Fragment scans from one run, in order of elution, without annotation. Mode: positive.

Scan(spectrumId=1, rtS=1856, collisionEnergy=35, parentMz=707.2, peaks=[(207.0, 100), (208.0, 10), (351.0, 29), (368.9, 45), (370.0, 7), (382.1, 6), (526.1, 8), (530.9, 11), (532.1, 7), (544.1, 56), (545.2, 12), (670.2, 8), (688.1, 22), (689.2, 13)])

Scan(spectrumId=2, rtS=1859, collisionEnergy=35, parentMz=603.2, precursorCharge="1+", peaks=[(279.1, 8), (295.0, 10), (297.1, 25), (298.1, 2), (323.1, 20), (341.1, 6), (369.1, 13), (394.1, 27), (411.1, 100), (429.2, 5), (557.2, 13), (567.1, 3), (585.2, 35), (586.2, 22)])

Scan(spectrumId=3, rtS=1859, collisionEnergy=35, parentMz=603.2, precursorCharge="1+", peaks=[(297.1, 8), (298.1, 7), (299.1, 8), (324.1, 7), (325.1, 6), (395.2, 12), (396.2, 20), (411.2, 21), (412.2, 40), (413.2, 100), (559.3, 7), (586.2, 10), (587.2, 28), (588.3, 16)])

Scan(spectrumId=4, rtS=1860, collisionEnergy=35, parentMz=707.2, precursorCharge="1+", peaks=[(207.0, 100), (208.0, 17), (332.9, 11), (351.2, 30), (369.2, 33), (382.1, 13), (490.1, 11), (531.2, 24), (544.2, 62), (545.2, 16), (572.2, 12), (667.9, 12), (688.1, 27), (689.2, 14)])

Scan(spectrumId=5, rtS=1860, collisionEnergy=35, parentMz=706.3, peaks=[(206.9, 100), (351.2, 27), (369.0, 53), (381.9, 6), (490.2, 11), (508.0, 9), (526.0, 11), (531.2, 20), (544.2, 59), (571.1, 10), (609.7, 8), (684.6, 6), (687.9, 39), (696.5, 5)])

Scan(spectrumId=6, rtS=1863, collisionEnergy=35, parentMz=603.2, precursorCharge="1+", peaks=[(279.1, 3), (295.1, 9), (297.0, 11), (323.0, 15), (341.1, 8), (369.2, 5), (394.2, 22), (411.2, 100), (429.1, 2), (557.3, 8), (567.2, 1), (585.2, 21), (586.2, 16)])

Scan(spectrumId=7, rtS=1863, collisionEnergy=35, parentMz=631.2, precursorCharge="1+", peaks=[(307.2, 25), (338.3, 3), (439.1, 3), (469.0, 100), (518.0, 9), (538.9, 4), (541.0, 3), (550.5, 9), (575.4, 3), (587.4, 9), (592.5, 5), (613.3, 4), (620.0, 6), (621.8, 3)])

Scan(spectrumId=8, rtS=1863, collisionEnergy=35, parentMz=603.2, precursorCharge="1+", peaks=[(297.1, 4), (323.1, 5), (324.0, 6), (325.1, 5), (342.1, 5), (395.2, 11), (396.2, 18), (411.2, 18), (412.2, 31), (413.2, 100), (559.3, 5), (586.4, 5), (587.2, 19), (588.3, 12)])

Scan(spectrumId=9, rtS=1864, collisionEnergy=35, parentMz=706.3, peaks=[(207.0, 100), (351.1, 26), (368.6, 7), (369.2, 39), (382.0, 9), (490.1, 5), (500.2, 4), (526.2, 9), (531.1, 23), (544.2, 49), (571.1, 9), (670.3, 7), (687.2, 5), (688.1, 33)])

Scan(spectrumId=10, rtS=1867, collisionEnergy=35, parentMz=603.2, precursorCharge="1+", peaks=[(279.1, 2), (295.1, 14), (297.1, 3), (313.0, 1), (323.1, 5), (341.2, 2), (369.1, 2), (394.1, 24), (411.2, 100), (429.3, 1), (557.3, 4), (585.2, 13), (586.2, 9)])

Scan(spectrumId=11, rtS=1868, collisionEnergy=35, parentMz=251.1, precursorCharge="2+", peaks=[(71.9, 3), (89.0, 11), (114.0, 6), (115.0, 3), (138.0, 2), (163.0, 7), (192.0, 8), (234.1, 100), (242.1, 65)])

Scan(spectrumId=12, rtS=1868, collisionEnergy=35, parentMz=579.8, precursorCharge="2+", peaks=[(197.1, 5), (344.2, 68), (443.3, 3), (447.7, 4), (497.2, 8), (506.2, 4), (700.4, 7), (797.3, 100), (798.4, 6), (815.3, 37), (894.5, 4), (900.4, 8), (993.4, 30), (1011.5, 9)])

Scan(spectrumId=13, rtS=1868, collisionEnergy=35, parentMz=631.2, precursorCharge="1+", peaks=[(307.1, 33), (354.7, 6), (468.4, 13), (469.1, 100), (518.0, 22), (544.9, 7), (550.4, 12), (575.3, 5), (576.4, 6), (581.5, 6), (587.8, 10), (593.6, 5), (610.5, 6), (619.6, 6)])

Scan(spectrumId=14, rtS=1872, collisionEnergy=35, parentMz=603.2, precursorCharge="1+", peaks=[(284.2, 1), (295.0, 15), (296.1, 12), (313.1, 2), (314.1, 1), (394.2, 18), (395.2, 26), (411.2, 69), (412.2, 100), (430.2, 1), (558.2, 3), (585.3, 5), (586.2, 14), (587.2, 8)])

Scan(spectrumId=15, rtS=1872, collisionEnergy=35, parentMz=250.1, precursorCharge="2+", peaks=[(233.1, 6), (241.6, 100), (385.2, 1)])

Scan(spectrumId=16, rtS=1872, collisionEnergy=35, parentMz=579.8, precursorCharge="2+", peaks=[(197.0, 6), (344.1, 75), (443.3, 4), (447.6, 6), (497.3, 6), (506.2, 4), (700.4, 8), (797.3, 100), (798.3, 11), (815.3, 39), (894.3, 4), (900.3, 6), (993.4, 30), (1011.4, 10)])

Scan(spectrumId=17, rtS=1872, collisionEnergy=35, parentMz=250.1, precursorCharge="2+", peaks=[(71.9, 2), (88.9, 7), (113.9, 4), (114.9, 2), (137.9, 1), (162.9, 4), (192.1, 4), (234.0, 55), (242.1, 100)])

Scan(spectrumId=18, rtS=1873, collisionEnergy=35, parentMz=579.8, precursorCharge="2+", peaks=[(197.0, 8), (344.2, 74), (345.3, 11), (497.3, 7), (506.4, 8), (700.4, 6), (797.3, 100), (798.4, 34), (815.3, 37), (816.3, 11), (900.4, 5), (993.4, 28), (994.4, 13), (1011.4, 7)])

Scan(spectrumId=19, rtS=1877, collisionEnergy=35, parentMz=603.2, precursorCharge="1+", peaks=[(295.1, 13), (296.1, 12), (313.2, 1), (314.1, 1), (367.2, 1), (394.1, 13), (395.2, 25), (411.2, 58), (412.2, 100), (430.2, 1), (558.3, 3), (585.3, 3), (586.2, 13), (587.3, 8)])

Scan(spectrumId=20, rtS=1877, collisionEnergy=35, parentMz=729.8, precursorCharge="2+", peaks=[(431.2, 54), (582.5, 25), (607.1, 77), (615.9, 36), (647.6, 61), (656.5, 29), (673.5, 49), (721.1, 73), (786.2, 25), (810.4, 37), (900.3, 37), (955.4, 23), (1028.4, 100), (1029.4, 37)])

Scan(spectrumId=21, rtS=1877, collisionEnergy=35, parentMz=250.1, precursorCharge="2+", peaks=[(233.1, 6), (241.6, 100)])

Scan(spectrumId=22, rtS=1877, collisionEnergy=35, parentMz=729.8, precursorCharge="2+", peaks=[(431.2, 68), (520.2, 24), (607.1, 71), (607.9, 37), (642.5, 25), (647.7, 43), (673.5, 59), (721.1, 94), (786.2, 29), (810.4, 31), (900.3, 31), (955.5, 29), (1028.4, 100), (1029.4, 43)])

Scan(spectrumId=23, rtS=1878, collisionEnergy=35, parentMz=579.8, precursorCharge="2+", peaks=[(196.9, 7), (344.2, 70), (497.3, 4), (506.2, 7), (561.5, 4), (700.5, 6), (797.4, 100), (798.5, 7), (815.4, 39), (816.5, 4), (829.4, 4), (900.5, 5), (993.4, 26), (1011.4, 8)])

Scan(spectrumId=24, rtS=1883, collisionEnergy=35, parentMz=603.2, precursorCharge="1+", peaks=[(295.1, 13), (296.1, 12), (313.1, 2), (314.2, 1), (394.2, 14), (395.2, 23), (411.1, 56), (412.2, 100), (430.2, 2), (558.3, 3), (585.1, 3), (586.2, 16), (587.3, 7)])

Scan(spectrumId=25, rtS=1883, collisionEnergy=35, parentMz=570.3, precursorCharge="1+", peaks=[(218.1, 9), (235.1, 100), (552.3, 2)])

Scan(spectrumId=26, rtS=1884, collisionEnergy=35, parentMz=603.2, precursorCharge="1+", peaks=[(295.1, 12), (296.0, 14), (297.1, 11), (313.0, 3), (394.1, 13), (395.2, 19), (396.2, 25), (411.2, 47), (412.2, 75), (413.3, 100), (559.2, 5), (586.1, 4), (587.2, 20), (588.2, 11)])

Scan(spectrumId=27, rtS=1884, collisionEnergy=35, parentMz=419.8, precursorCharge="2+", peaks=[(169.1, 3), (197.1, 4), (268.1, 2), (321.8, 5), (370.3, 100), (410.8, 1), (571.3, 10), (642.4, 19), (643.5, 3), (692.4, 1), (739.5, 10), (740.5, 2)])

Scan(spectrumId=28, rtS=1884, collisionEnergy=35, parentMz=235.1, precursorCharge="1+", peaks=[(71.9, 4), (72.9, 2), (89.0, 6), (90.0, 3), (114.0, 4), (114.9, 7), (115.9, 2), (122.0, 1), (146.9, 5), (147.9, 10), (176.1, 2), (177.1, 6), (219.0, 100)])

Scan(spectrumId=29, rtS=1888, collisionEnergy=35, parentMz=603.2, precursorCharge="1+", peaks=[(295.1, 16), (313.1, 2), (394.2, 23), (411.2, 100), (429.1, 1), (557.2, 1), (585.2, 9), (586.3, 7)])

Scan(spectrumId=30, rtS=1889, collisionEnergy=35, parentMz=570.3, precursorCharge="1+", peaks=[(218.2, 10), (235.1, 100)])

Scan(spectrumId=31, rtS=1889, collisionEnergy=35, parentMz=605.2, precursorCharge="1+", peaks=[(187.0, 2), (295.1, 12), (296.1, 15), (297.1, 9), (394.3, 13), (395.2, 24), (396.2, 24), (411.2, 50), (412.2, 100), (413.2, 96), (559.4, 3), (586.1, 6), (587.2, 24), (588.3, 11)])

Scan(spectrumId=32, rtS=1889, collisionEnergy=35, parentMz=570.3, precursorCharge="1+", peaks=[(218.1, 11), (219.1, 4), (235.1, 100), (236.1, 50), (356.9, 2), (361.3, 3), (425.4, 2), (439.3, 3), (456.2, 6), (466.8, 2), (504.7, 3), (543.1, 2), (552.4, 2), (553.3, 13)])

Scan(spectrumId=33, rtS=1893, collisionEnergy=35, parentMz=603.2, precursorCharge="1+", peaks=[(295.1, 17), (313.1, 2), (394.1, 26), (411.2, 100), (429.2, 1), (557.2, 2), (585.2, 10), (586.3, 6)])

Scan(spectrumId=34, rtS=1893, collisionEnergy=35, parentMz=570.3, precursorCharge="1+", peaks=[(218.0, 10), (235.1, 100)])

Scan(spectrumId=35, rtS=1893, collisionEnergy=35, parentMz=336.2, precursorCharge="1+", peaks=[(174.2, 2), (222.2, 1), (264.2, 1), (282.2, 4), (300.1, 15), (307.8, 2), (318.1, 100), (319.1, 2), (327.1, 2), (329.4, 1)])

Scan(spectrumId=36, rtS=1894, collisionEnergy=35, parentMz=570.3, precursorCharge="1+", peaks=[(218.0, 11), (219.1, 4), (235.1, 100), (236.1, 43), (439.3, 4), (456.4, 14), (507.0, 4), (525.7, 3), (552.5, 3), (553.3, 6), (554.3, 3), (555.3, 2), (561.6, 3), (562.3, 5)])

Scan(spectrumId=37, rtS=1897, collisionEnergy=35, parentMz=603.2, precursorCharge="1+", peaks=[(295.1, 16), (313.1, 2), (394.2, 24), (411.2, 100), (429.2, 1), (557.2, 2), (585.2, 11), (586.2, 6)])

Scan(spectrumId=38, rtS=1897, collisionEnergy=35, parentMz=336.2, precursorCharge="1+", peaks=[(174.0, 2), (187.1, 2), (222.0, 2), (282.2, 5), (299.5, 1), (300.1, 13), (318.1, 100), (319.2, 2), (326.9, 5), (327.8, 2), (329.5, 2)])

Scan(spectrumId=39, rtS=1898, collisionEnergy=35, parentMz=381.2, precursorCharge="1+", peaks=[(174.1, 3), (219.1, 1), (300.0, 2), (317.6, 4), (318.2, 22), (336.0, 100), (363.1, 2)])

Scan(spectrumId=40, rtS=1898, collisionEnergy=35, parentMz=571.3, peaks=[(218.0, 9), (219.1, 8), (235.1, 100), (236.1, 92), (332.9, 3), (361.2, 4), (400.1, 4), (456.1, 17), (474.8, 3), (489.9, 5), (553.2, 25), (554.4, 5), (561.5, 4), (562.6, 5)])

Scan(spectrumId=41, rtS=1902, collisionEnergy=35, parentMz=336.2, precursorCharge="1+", peaks=[(149.9, 1), (155.0, 1), (159.0, 1), (174.0, 1), (187.0, 4), (222.1, 4), (282.1, 4), (299.5, 2), (300.1, 13), (318.0, 100), (319.3, 1), (326.9, 3), (327.9, 1), (329.7, 4)])

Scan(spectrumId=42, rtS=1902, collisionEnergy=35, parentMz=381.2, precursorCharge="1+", peaks=[(174.0, 5), (219.1, 2), (300.0, 2), (318.0, 25), (335.9, 100), (363.2, 2)])

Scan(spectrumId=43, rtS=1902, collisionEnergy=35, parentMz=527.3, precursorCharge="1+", peaks=[(163.0, 3), (219.2, 4), (220.1, 30), (291.1, 100), (365.3, 3), (509.3, 24), (510.3, 3)])

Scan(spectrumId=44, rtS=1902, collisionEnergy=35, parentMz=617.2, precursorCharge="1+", peaks=[(187.0, 1), (242.0, 1), (284.0, 2), (309.1, 6), (408.2, 19), (425.2, 100), (443.2, 1), (571.3, 5), (581.3, 1), (599.2, 16), (600.3, 5)])

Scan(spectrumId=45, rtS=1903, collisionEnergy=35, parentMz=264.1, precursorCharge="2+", peaks=[(162.9, 96), (220.1, 2), (255.6, 29), (256.3, 3), (308.2, 2), (348.3, 9), (365.2, 100), (366.3, 1)])

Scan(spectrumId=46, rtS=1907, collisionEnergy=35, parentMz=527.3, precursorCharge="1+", peaks=[(163.0, 4), (219.1, 3), (220.1, 35), (291.2, 100), (365.3, 3), (509.3, 28), (510.3, 2)])

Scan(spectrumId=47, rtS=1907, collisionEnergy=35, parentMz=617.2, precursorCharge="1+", peaks=[(186.9, 1), (242.1, 1), (284.1, 1), (309.1, 6), (408.2, 20), (425.2, 100), (455.2, 1), (521.4, 2), (571.2, 5), (581.3, 2), (599.2, 16), (600.2, 5), (608.5, 1)])

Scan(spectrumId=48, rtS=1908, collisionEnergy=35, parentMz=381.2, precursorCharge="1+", peaks=[(174.0, 16), (300.1, 2), (318.1, 29), (335.9, 100), (363.2, 2)])

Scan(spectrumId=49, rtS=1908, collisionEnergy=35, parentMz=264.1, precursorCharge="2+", peaks=[(163.0, 100), (220.0, 3), (255.5, 30), (256.2, 3), (308.3, 2), (348.3, 10), (365.2, 99)])

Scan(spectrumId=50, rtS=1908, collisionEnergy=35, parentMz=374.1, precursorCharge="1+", peaks=[(129.0, 30), (175.1, 4), (197.2, 9), (198.9, 4), (212.1, 100), (242.2, 23), (243.1, 3), (245.3, 15), (310.4, 2), (355.3, 6), (356.2, 12), (364.6, 6), (365.5, 3), (367.7, 3)])

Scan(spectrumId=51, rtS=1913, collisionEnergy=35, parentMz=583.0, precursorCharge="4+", peaks=[(344.2, 10), (521.5, 3), (546.2, 3), (550.1, 3), (629.4, 8), (653.2, 7), (662.5, 83), (694.9, 15), (718.6, 4), (727.9, 100), (728.7, 5), (943.4, 5), (944.1, 3), (993.2, 5)])

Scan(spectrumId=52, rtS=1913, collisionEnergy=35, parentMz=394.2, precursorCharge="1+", peaks=[(129.9, 1), (154.9, 3), (162.0, 4), (230.0, 7), (247.2, 4), (248.0, 30), (263.0, 1), (265.1, 100), (319.1, 9), (376.1, 3)])

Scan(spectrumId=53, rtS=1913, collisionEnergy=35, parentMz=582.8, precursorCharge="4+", peaks=[(344.3, 13), (550.1, 5), (564.5, 2), (629.5, 10), (653.2, 5), (656.4, 4), (662.5, 95), (694.8, 18), (714.8, 3), (718.5, 3), (727.8, 100), (943.5, 8), (944.1, 2), (993.0, 5)])

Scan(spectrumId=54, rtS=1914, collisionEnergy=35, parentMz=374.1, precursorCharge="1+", peaks=[(129.0, 25), (175.0, 5), (197.2, 5), (198.2, 3), (199.0, 4), (212.0, 100), (225.2, 3), (242.2, 20), (245.1, 17), (246.1, 5), (327.6, 3), (355.2, 3), (356.1, 9), (362.0, 3)])

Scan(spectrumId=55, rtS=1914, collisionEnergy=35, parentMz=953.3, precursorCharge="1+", peaks=[(481.2, 3), (551.3, 1), (552.1, 1), (569.2, 29), (587.2, 3), (673.0, 2), (693.3, 1), (743.2, 18), (744.3, 2), (761.2, 100), (779.2, 1), (907.1, 3), (935.2, 12), (936.4, 2)])

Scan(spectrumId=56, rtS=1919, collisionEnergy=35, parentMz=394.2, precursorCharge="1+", peaks=[(155.0, 2), (161.9, 4), (229.9, 6), (245.1, 1), (246.0, 1), (247.1, 7), (248.0, 28), (265.0, 100), (319.2, 8), (376.1, 2)])

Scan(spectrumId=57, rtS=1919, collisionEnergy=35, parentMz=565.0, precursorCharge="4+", peaks=[(344.2, 11), (605.9, 9), (629.5, 5), (632.8, 8), (638.8, 87), (665.2, 2), (671.2, 12), (679.5, 3), (694.7, 3), (698.2, 12), (704.2, 100), (907.9, 6), (908.6, 4), (957.5, 2)])

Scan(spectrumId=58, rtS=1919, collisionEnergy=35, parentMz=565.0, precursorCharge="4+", peaks=[(229.1, 4), (344.1, 14), (403.6, 4), (499.8, 4), (605.8, 10), (629.3, 4), (632.9, 8), (638.8, 75), (671.1, 14), (694.8, 5), (698.1, 9), (704.1, 100), (908.1, 14), (957.6, 4)])

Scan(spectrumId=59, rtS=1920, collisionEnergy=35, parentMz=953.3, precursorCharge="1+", peaks=[(437.1, 1), (481.0, 2), (551.1, 1), (552.1, 1), (569.2, 24), (587.3, 2), (655.1, 2), (673.1, 1), (715.2, 2), (743.2, 19), (744.2, 3), (761.2, 100), (907.2, 2), (935.2, 11)])

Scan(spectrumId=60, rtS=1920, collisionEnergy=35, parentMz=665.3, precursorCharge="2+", peaks=[(302.2, 41), (542.3, 27), (543.0, 62), (544.3, 21), (563.5, 23), (606.9, 24), (608.8, 22), (616.0, 65), (656.3, 50), (657.0, 80), (786.2, 28), (900.3, 33), (1028.4, 100), (1029.4, 44)])

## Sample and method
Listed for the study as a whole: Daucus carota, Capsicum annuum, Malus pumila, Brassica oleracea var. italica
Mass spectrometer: LTQ-FT (Thermo Fisher Scientific)
Sample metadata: tissue: fruit; isolate: KDRI2022_SE62_KP006; organism: Solanum melongena
Project: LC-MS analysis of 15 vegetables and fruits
